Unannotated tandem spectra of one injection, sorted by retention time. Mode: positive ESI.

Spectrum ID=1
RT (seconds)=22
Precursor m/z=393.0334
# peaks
138.970 7,
156.980 83,
157.985 6,
174.991 100,
190.966 6,
193.001 51,
211.012 9,
275.007 17,
293.016 13
END

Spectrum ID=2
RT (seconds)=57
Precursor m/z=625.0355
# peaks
477.989 5,
540.005 12,
622.028 100,
623.032 19
END

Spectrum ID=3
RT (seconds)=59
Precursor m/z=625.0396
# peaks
477.990 5,
540.007 12,
558.018 4,
622.029 100,
623.032 19
END

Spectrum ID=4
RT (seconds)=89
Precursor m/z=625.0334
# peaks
477.990 5,
540.006 13,
622.029 100,
623.032 19
END

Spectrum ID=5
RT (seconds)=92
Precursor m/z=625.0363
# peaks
477.990 5,
540.005 11,
622.029 100,
623.031 18
END

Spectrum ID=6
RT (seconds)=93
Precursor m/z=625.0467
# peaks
477.990 5,
540.006 12,
622.029 100,
623.032 20
END

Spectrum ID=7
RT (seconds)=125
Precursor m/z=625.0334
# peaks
477.989 5,
540.006 12,
622.029 100,
623.031 18
END

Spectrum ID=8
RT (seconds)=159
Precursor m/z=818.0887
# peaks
197.068 100,
198.074 16,
644.011 17,
645.004 4
END

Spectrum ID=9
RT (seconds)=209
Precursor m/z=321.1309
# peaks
163.029 13,
213.101 41,
226.071 35,
229.095 15,
240.087 36,
241.096 100,
255.111 24,
256.094 26,
283.111 20,
321.131 24
END

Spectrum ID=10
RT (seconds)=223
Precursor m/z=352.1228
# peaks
145.076 100,
146.078 15,
163.032 7,
165.048 12,
171.054 12,
188.084 4
END

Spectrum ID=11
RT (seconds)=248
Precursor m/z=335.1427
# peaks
163.033 8,
164.040 100,
165.047 93,
166.048 8,
317.133 27,
335.142 55
END

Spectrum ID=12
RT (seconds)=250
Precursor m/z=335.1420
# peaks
163.033 10,
164.040 90,
165.046 100,
166.047 10,
167.045 5,
181.083 5,
299.123 5,
317.131 19,
318.137 4,
335.142 42
END

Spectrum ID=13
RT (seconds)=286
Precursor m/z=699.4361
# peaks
247.084 6,
351.186 4,
353.228 9,
367.177 7,
369.194 100,
370.198 15,
373.200 5,
387.207 54,
388.212 12,
699.434 13
END

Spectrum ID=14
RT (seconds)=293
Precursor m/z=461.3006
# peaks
133.076 100,
134.080 13,
139.113 9,
269.189 9,
287.200 7,
305.216 8,
337.254 6,
443.302 8,
459.293 12,
461.301 96
END

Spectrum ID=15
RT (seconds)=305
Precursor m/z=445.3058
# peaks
133.076 100,
134.080 6,
139.049 4,
445.305 54
END

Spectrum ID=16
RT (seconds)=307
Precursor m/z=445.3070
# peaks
123.042 5,
133.075 100,
134.078 5,
139.051 12,
443.287 10,
445.309 41
END

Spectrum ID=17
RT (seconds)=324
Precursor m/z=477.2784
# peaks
133.076 31,
165.048 100,
166.051 8,
307.160 13,
341.164 7,
359.182 9,
379.184 7,
459.268 10,
460.270 11,
475.263 29
END

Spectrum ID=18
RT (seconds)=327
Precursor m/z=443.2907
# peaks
119.084 5,
133.076 100,
134.079 9,
139.112 4,
443.291 89
END

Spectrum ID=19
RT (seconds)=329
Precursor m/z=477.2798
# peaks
107.086 4,
133.075 7,
165.048 100,
166.051 8,
287.160 9,
359.179 7,
441.258 7,
459.267 25,
460.273 11,
475.275 5
END

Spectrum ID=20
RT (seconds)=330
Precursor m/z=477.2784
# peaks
133.074 5,
165.048 100,
166.049 10,
167.047 5,
287.158 13,
441.256 10,
459.269 18,
460.271 13,
461.269 4,
475.265 7
END

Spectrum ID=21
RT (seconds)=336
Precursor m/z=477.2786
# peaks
165.048 100,
166.049 10,
167.044 4,
193.123 7,
211.131 13,
247.125 4,
459.263 17,
475.262 31,
477.274 6
END

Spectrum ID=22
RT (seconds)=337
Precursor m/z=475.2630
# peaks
111.081 6,
165.048 100,
166.053 11,
193.120 5,
211.132 9,
247.127 5,
459.268 23,
475.260 17
END

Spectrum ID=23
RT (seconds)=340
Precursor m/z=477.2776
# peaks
165.048 100,
166.051 14,
193.121 8,
211.132 7,
459.269 17,
460.268 5,
475.264 28,
477.274 5
END

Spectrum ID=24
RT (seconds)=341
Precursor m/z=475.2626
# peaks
139.112 6,
155.108 5,
165.048 100,
166.049 7,
193.121 5,
211.134 10,
459.265 18,
475.261 40
END

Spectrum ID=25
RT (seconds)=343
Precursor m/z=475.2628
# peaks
109.102 6,
139.113 19,
155.107 4,
165.047 100,
166.050 8,
189.047 5,
193.121 12,
211.134 17,
459.269 10,
475.264 62
END

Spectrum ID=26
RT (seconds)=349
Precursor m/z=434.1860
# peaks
91.056 8,
107.086 20,
119.086 100,
120.090 9,
135.080 36,
153.031 7,
166.038 6,
178.057 11,
259.089 4,
303.121 22
END

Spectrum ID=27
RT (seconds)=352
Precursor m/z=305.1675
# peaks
163.034 6,
164.040 93,
165.047 100,
166.051 10,
167.044 4,
305.168 40
END

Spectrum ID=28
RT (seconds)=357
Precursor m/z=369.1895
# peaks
163.032 100,
164.037 17,
165.047 31,
179.066 15,
237.074 15,
237.109 27,
247.082 17,
257.076 21,
313.138 89,
314.142 23
END

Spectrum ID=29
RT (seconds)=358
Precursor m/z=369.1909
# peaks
121.059 13,
163.031 58,
164.038 53,
165.044 15,
183.061 17,
191.141 14,
237.110 19,
257.072 24,
313.137 100,
333.203 15
END

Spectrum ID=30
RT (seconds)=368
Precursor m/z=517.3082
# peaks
139.004 4,
145.103 4,
164.041 19,
165.044 13,
205.078 100,
206.083 13,
207.072 8,
517.308 34
END

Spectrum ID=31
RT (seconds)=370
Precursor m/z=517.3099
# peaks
163.030 9,
164.040 52,
165.046 10,
181.093 5,
197.076 11,
205.079 100,
206.083 17,
223.093 6,
515.260 6,
517.310 23
END

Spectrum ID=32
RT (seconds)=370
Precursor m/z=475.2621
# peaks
157.017 10,
165.049 95,
179.075 10,
261.147 10,
293.213 10,
457.258 14,
473.256 16,
475.263 100
END

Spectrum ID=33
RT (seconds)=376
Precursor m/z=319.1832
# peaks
81.070 4,
147.118 4,
159.083 4,
163.031 4,
164.040 78,
165.047 100,
166.047 10,
167.041 5,
319.183 48
END

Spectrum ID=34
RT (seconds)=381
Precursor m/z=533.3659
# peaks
164.040 2,
205.079 2,
211.099 2,
221.114 2,
277.144 2,
293.176 2,
477.291 4,
478.304 2,
499.276 3,
533.367 100
END

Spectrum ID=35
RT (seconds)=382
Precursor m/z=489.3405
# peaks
133.074 3,
165.047 4,
277.087 3,
278.085 2,
323.173 3,
487.183 13,
487.244 2,
489.340 100
END

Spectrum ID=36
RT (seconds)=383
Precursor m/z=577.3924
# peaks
179.071 5,
181.082 5,
277.138 5,
575.338 24,
577.394 100
END

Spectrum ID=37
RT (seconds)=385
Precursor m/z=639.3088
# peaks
80.950 4,
164.039 43,
165.046 11,
327.080 100,
328.084 21,
329.082 8
END

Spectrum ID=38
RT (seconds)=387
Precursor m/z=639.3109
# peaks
164.040 43,
165.047 14,
175.076 5,
281.073 8,
327.079 100,
328.084 21,
357.150 6,
369.149 6,
603.287 5,
639.308 5
END

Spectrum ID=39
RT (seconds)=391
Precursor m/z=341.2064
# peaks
82.066 5,
95.086 5,
250.249 8,
262.252 100,
263.258 24,
264.268 15,
265.273 5,
280.257 4,
323.194 5,
341.205 10
END

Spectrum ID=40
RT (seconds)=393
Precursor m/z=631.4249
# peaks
123.042 7,
195.098 6,
255.124 6,
317.179 32,
318.174 6,
335.189 100,
336.195 18,
341.205 8,
353.201 73,
354.207 16
END

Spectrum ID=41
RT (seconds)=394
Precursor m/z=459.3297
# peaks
151.113 4,
165.047 21,
189.164 4,
199.146 3,
293.210 4,
323.197 4,
341.206 5,
441.259 5,
457.255 13,
459.328 100
END

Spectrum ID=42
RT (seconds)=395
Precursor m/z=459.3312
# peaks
121.103 2,
123.043 2,
135.117 2,
159.118 2,
165.049 12,
166.054 2,
253.107 2,
341.207 2,
457.255 4,
459.330 100
END

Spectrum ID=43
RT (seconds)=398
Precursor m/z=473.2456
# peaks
163.032 8,
165.048 24,
189.049 9,
301.136 6,
335.185 7,
355.219 6,
357.151 6,
455.240 24,
456.241 6,
473.246 100
END

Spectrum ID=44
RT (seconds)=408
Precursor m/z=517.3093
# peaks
164.041 11,
165.047 8,
205.079 100,
206.083 17,
499.300 9,
500.311 6,
515.291 11,
517.307 7
END

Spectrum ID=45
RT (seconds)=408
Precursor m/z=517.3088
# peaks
164.041 17,
205.079 100,
206.082 14,
207.074 4,
499.301 14,
500.300 7,
515.300 5,
517.312 8
END

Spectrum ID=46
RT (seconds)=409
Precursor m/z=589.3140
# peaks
195.100 13,
277.083 16,
293.134 14,
295.112 11,
295.149 19,
317.210 31,
335.220 31,
351.184 14,
587.300 15,
589.313 100
END

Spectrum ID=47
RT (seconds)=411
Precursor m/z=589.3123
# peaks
221.114 8,
277.083 39,
299.312 9,
309.168 11,
311.145 9,
317.211 10,
335.220 33,
467.204 16,
587.305 15,
589.314 100
END

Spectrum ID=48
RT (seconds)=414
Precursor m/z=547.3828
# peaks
119.085 3,
157.019 3,
209.095 14,
255.096 4,
277.219 3,
371.164 3,
491.276 5,
545.256 3,
545.292 4,
547.382 100
END

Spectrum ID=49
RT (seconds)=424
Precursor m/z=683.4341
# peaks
137.057 2,
195.096 2,
216.919 3,
253.103 2,
364.160 2,
375.246 2,
381.219 2,
683.434 100
END

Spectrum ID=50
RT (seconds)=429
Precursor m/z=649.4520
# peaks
123.044 4,
125.060 5,
181.081 6,
405.191 4,
647.397 4,
649.450 100
END

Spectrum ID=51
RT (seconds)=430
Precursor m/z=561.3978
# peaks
83.084 2,
97.104 2,
123.040 3,
181.084 3,
209.078 4,
385.185 5,
457.197 3,
501.299 3,
513.264 7,
561.398 100
END

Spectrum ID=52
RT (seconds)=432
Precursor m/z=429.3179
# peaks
165.048 7,
237.111 5,
339.220 7,
355.218 6,
429.319 100
END

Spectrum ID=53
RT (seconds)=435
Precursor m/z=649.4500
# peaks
211.092 4,
345.162 4,
385.178 4,
649.449 100
END

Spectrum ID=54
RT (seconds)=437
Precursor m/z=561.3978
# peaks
123.078 4,
125.063 3,
197.076 3,
385.170 4,
431.187 3,
513.267 12,
514.261 7,
541.274 3,
542.259 3,
561.398 100
END

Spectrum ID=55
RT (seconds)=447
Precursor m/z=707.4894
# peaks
121.103 2,
181.091 3,
367.174 2,
707.490 100
END

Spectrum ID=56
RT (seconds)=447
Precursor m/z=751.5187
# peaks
123.043 5,
353.154 4,
385.185 5,
751.519 100
END

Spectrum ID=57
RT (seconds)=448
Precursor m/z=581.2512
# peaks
181.083 4,
238.117 3,
323.150 3,
345.235 3,
578.421 4,
578.473 4,
579.286 3,
579.377 21,
579.436 4,
581.254 100
END

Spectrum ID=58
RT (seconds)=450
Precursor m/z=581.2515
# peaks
209.080 5,
235.129 4,
279.121 6,
578.481 4,
579.379 14,
581.251 100
END

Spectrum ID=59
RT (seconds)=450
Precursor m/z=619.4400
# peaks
331.955 13,
393.970 19,
413.975 16,
455.985 16,
475.996 13,
477.989 35,
540.006 90,
558.016 34,
581.248 23,
619.441 100
END

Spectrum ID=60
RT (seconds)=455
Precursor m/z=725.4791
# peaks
179.066 6,
311.146 5,
323.152 4,
723.508 6,
725.482 100
END

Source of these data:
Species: Rhinoceros unicornis
Acquired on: maXis
Preparation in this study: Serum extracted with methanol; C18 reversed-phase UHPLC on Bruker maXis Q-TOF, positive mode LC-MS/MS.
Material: serum
Treatment: digested
Extract: methanol
Data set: SD Zoo - Rhino serum - 2020
